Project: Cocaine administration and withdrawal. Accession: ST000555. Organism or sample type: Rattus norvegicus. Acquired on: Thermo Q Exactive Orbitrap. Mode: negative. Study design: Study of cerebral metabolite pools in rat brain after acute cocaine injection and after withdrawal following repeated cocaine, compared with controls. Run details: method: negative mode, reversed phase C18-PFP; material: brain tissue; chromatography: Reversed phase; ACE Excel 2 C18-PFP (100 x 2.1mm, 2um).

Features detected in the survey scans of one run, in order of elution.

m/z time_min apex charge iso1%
395.3 4.42 7.1e4 1 21
471.3 4.45 7.1e4 1 31
444.3 4.46 7.7e4 1 30
309.2 4.46 6.9e4 1 20
471.3 4.51 1.1e5 1 27
333.3 4.54 2.1e5 1 24
157.1 4.60 6.5e4 1 12
335.2 4.61 6.5e4 1 22
239.1 4.62 6.5e4 1 12
293.1 4.65 5.0e5 1 20
377.0 4.65 5.0e4 1 19
311.2 4.67 8.3e5 1 20
155.2 4.67 8.9e4 - -
333.2 4.67 8.3e4 1 20
243.1 4.68 1.6e5 1 11
335.2 4.71 5.1e4 1 26
357.2 4.72 4.9e4 1 22
422.3 4.72 5.5e4 1 28
377.2 4.73 1.2e5 1 28
380.0 4.81 1.1e5 1 28
382.0 4.81 6.9e4 1 20
422.3 4.82 1.5e5 1 30
379.3 4.83 4.5e4 - -
999.8 4.86 4.4e4 - -
313.3 4.86 4.3e5 1 23
541.3 4.86 4.3e5 1 26
277.2 4.86 6.6e4 1 25
213.1 4.86 4.9e4 1 16
156.2 4.86 4.6e4 - -
287.3 4.88 5.6e4 1 20
361.3 4.89 7.5e4 1 24
397.3 4.89 7.4e4 1 22
190.2 4.90 6.5e6 1 10
189.3 4.90 1.1e6 - -
241.2 4.91 6.7e5 1 17
188.5 4.91 1.9e5 - -
215.2 4.91 4.7e4 - -
297.2 4.93 6.0e4 1 21
171.1 4.93 4.7e4 1 11
376.3 4.94 4.2e4 - -
422.2 4.94 1.4e5 1 24
412.9 4.98 8.7e4 1 11
514.3 4.99 9.0e4 1 33
401.2 5.00 6.9e4 1 33
444.8 5.00 6.0e4 - -
379.3 5.00 5.9e6 1 20
759.0 5.00 7.0e5 - -
241.2 5.00 3.5e5 1 15
781.4 5.00 3.0e5 1 37
243.2 5.00 1.4e5 1 13
407.3 5.01 1.2e6 1 26
809.4 5.01 9.5e4 - -
491.0 5.02 8.5e4 1 22
837.5 5.02 7.9e4 1 74
815.3 5.02 7.9e4 1 61
239.2 5.02 4.4e4 1 16
223.2 5.02 1.1e5 1 17
279.2 5.03 6.6e4 1 26
227.1 5.03 5.3e4 1 22
243.2 5.04 1.6e6 1 15
293.3 5.06 4.2e4 - -
221.1 5.07 1.8e6 1 15
269.2 5.07 2.6e5 1 18
277.1 5.07 5.4e5 1 17
197.1 5.07 1.4e5 1 14
255.2 5.07 1.3e5 1 19
327.3 5.07 7.5e4 1 19
249.1 5.10 2.3e5 1 16
315.3 5.11 7.1e4 - -
271.3 5.12 6.2e5 1 16
241.2 5.12 2.3e5 1 16
317.2 5.13 2.8e5 1 19
659.3 5.13 1.7e5 1 34
681.3 5.13 7.6e4 1 33
295.3 5.14 1.7e5 1 19
635.3 5.14 7.2e5 1 29
657.3 5.14 2.3e5 1 25
448.4 5.14 5.2e4 1 38
457.4 5.15 4.3e4 1 38
391.3 5.16 1.8e5 1 28
223.1 5.16 2.0e6 1 16
496.1 5.16 5.9e4 1 23
247.2 5.17 8.4e6 1 17
363.2 5.17 1.2e6 1 17
211.2 5.17 2.4e5 1 23
428.9 5.17 7.4e4 - -
199.2 5.17 1.0e6 1 16
661.3 5.17 4.4e5 1 32
330.3 5.17 7.6e4 - -
683.3 5.18 1.4e5 1 35
285.2 5.19 7.8e4 - -
445.3 5.19 6.5e4 1 38
397.2 5.20 7.9e4 - -
225.2 5.22 6.9e6 1 16
265.2 5.22 7.8e4 1 14
286.2 5.22 5.5e4 - -
261.2 5.22 5.2e4 - -
297.2 5.23 5.7e5 1 23
354.9 5.23 7.2e4 - -
501.2 5.23 6.7e4 1 27
